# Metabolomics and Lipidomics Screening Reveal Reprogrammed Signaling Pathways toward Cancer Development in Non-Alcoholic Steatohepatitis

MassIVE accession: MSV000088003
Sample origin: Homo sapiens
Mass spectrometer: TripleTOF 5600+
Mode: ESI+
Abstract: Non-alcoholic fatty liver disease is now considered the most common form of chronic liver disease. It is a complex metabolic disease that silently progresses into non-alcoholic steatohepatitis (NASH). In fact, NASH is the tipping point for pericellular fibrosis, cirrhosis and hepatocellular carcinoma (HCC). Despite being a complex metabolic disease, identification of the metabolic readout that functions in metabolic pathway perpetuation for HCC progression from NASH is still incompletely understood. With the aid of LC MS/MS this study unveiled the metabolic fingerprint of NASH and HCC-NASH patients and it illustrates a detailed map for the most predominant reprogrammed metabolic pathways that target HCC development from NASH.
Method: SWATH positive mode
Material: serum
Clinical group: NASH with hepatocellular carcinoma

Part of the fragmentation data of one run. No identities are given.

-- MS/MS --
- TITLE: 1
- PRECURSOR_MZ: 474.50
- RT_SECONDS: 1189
Peak m/z|relative abundance
133.087|26.0
223.169|49.2
315.178|48.9
341.016|29.6
385.311|27.3
391.338|27.5
411.328|29.7
413.335|42.4
427.321|44.9
429.090|32.4
429.334|47.1
431.349|46.6
441.323|85.4
445.116|48.1
445.329|72.0
446.335|25.8
447.345|60.4
449.359|28.0
452.367|35.8
457.231|46.7
458.344|59.0
459.327|52.6
461.323|47.1
463.337|100.0
464.347|27.7
465.353|74.6
466.352|33.1
468.373|25.2

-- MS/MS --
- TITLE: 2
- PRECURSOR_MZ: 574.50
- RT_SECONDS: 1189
Peak m/z|relative abundance
104.107|17.0
133.086|11.2
184.074|36.1
307.262|14.0
503.255|15.7
533.381|9.4
550.389|100.0
550.628|38.3
551.392|67.8
551.635|14.6
552.394|21.2
553.384|12.7
559.281|10.2
559.391|10.3
559.473|14.9
561.307|13.7
561.487|18.3
562.331|81.5
563.226|9.3
563.333|44.2
564.333|16.4
565.345|12.0
567.331|73.4
568.329|27.7
569.338|15.8
569.432|10.7
571.343|23.0
572.362|19.1

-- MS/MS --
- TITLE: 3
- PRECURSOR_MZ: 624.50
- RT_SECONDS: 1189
Peak m/z|relative abundance
133.085|25.7
184.073|48.0
307.265|29.5
355.070|59.8
562.333|18.6
600.408|26.0
601.450|17.3
602.395|16.8
603.404|26.4
604.395|25.7
605.385|29.0
610.184|85.3
611.188|57.8
611.357|100.0
612.180|38.6
612.358|39.1
613.190|25.9
613.356|33.7
615.427|55.3
616.177|44.7
616.443|18.5
617.179|24.7
617.442|57.6
618.454|19.3
619.396|17.5
619.482|22.4
620.438|29.9
622.432|26.9

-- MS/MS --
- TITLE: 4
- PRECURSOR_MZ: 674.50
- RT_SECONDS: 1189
Peak m/z|relative abundance
157.123|14.1
184.074|23.4
215.167|5.8
307.264|4.3
616.185|4.0
639.465|14.2
640.473|5.0
653.429|6.9
654.460|4.8
655.382|16.0
656.386|4.1
656.496|100.0
657.497|46.0
658.496|20.4
659.425|4.2
661.436|6.6
663.427|6.6
664.440|4.3
666.465|11.2
667.474|5.6

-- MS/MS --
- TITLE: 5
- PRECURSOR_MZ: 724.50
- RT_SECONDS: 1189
Peak m/z|relative abundance
184.074|75.8
185.078|4.9
307.266|6.5
542.490|4.5
666.493|5.0
682.464|7.5
700.413|5.5
701.386|6.6
702.414|5.2
703.459|5.8
703.575|100.0
704.435|6.1
704.576|50.5
705.438|5.5
705.576|17.7
706.467|7.9
706.581|5.8
707.459|5.4
707.552|4.8
709.434|4.7
713.504|17.2
714.494|10.7
715.482|8.7
717.569|5.0
718.568|5.6
722.497|11.5

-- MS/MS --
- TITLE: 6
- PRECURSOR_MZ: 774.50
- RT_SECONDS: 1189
Peak m/z|relative abundance
133.087|20.9
184.073|100.0
309.281|20.7
751.587|19.5
752.492|22.5
753.482|56.1
754.449|18.9
754.527|21.3
755.355|20.0
756.548|97.5
757.551|63.1
758.218|32.4
758.560|28.7
759.218|44.6
759.493|50.2
760.002|28.1
760.219|20.8
760.503|41.1
760.578|34.4
761.586|20.8
764.499|22.1
766.518|22.1
768.483|29.5
769.424|19.0
769.547|22.8
770.477|25.9
771.421|21.6
772.995|23.5

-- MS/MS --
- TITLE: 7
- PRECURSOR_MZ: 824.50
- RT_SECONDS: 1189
Peak m/z|relative abundance
184.073|26.0
307.262|14.7
795.523|7.8
802.439|8.6
802.582|7.9
803.533|28.4
803.611|7.6
804.030|22.5
804.525|16.0
805.579|6.8
806.459|6.1
806.564|100.0
807.569|49.6
808.564|19.6
809.557|7.0
810.537|7.0
810.596|6.6
811.551|6.8
812.552|8.1
813.995|9.4
814.521|16.0
815.618|5.7
817.015|9.0
817.515|7.5
818.036|7.3
818.506|10.5
820.598|16.8
821.590|10.3

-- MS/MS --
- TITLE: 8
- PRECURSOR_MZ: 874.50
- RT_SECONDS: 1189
Peak m/z|relative abundance
307.268|42.9
562.332|27.8
579.560|25.6
627.516|25.1
783.426|22.5
850.496|29.3
852.532|22.5
853.451|23.4
854.556|35.3
856.560|29.5
857.524|26.4
858.013|47.2
858.521|22.6
859.009|24.6
859.523|23.5
861.058|31.4
861.457|29.5
861.530|33.5
864.320|23.5
865.622|25.6
867.546|42.4
868.539|21.7
868.983|27.6
869.565|100.0
870.074|55.5
870.569|70.4
871.085|23.7
871.541|21.7

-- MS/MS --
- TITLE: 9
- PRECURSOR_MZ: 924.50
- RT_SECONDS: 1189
Peak m/z|relative abundance
133.085|40.8
562.325|75.7
627.534|77.2
628.543|44.4
810.303|69.8
889.636|47.3
901.539|35.9
902.040|51.2
902.544|83.9
904.512|47.9
905.493|41.0
905.576|37.8
906.271|44.5
906.597|65.2
907.423|44.7
909.544|60.1
910.245|36.1
913.017|51.6
913.507|56.9
913.585|79.4
914.104|100.0
914.513|81.1
914.587|60.4
915.029|51.4
915.122|34.5
922.007|46.7
922.539|34.6
922.724|43.2

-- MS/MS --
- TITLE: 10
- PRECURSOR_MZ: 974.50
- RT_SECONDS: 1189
Peak m/z|relative abundance
543.299|32.8
562.330|65.7
563.334|32.0
694.376|33.9
708.364|43.5
844.554|30.5
900.223|49.0
902.203|35.1
949.132|32.3
950.603|46.9
951.489|59.9
953.649|59.7
956.575|100.0
957.056|61.6
957.534|45.2
957.632|61.9
958.055|42.0
958.136|61.9
958.660|52.8
960.156|34.7
962.166|39.8
963.490|62.1
964.988|47.3
965.915|32.6
967.586|49.4
968.524|32.9
969.068|34.6
971.899|69.1

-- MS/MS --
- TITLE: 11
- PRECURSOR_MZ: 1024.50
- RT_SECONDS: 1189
Peak m/z|relative abundance
543.300|34.9
562.325|95.6
563.324|63.8
564.321|48.8
616.178|39.2
1001.077|42.3
1001.577|85.2
1002.538|47.5
1005.427|34.8
1005.624|35.0
1006.664|47.7
1008.700|62.6
1010.650|54.9
1011.109|37.7
1012.082|35.3
1012.618|80.4
1013.504|40.0
1013.586|45.0
1014.030|37.8
1014.540|100.0
1015.618|42.7
1017.587|65.5
1018.657|55.3
1019.425|35.1
1019.661|53.1
1020.710|50.8
1021.594|40.3
1022.791|38.0

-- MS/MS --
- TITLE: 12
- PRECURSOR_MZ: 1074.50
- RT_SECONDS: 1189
Peak m/z|relative abundance
546.355|49.0
562.329|76.9
563.212|53.9
563.333|41.6
588.339|70.1
589.349|44.5
1050.545|42.7
1051.571|42.7
1051.648|34.2
1053.583|31.4
1054.702|68.3
1055.739|68.5
1055.958|34.0
1056.656|48.3
1057.243|45.3
1059.618|39.7
1060.713|45.9
1061.512|62.8
1061.642|97.1
1062.089|45.4
1062.595|34.3
1063.566|100.0
1064.764|56.8
1067.607|34.4
1068.148|34.4
1068.896|34.2
1070.676|45.6
1071.586|45.7
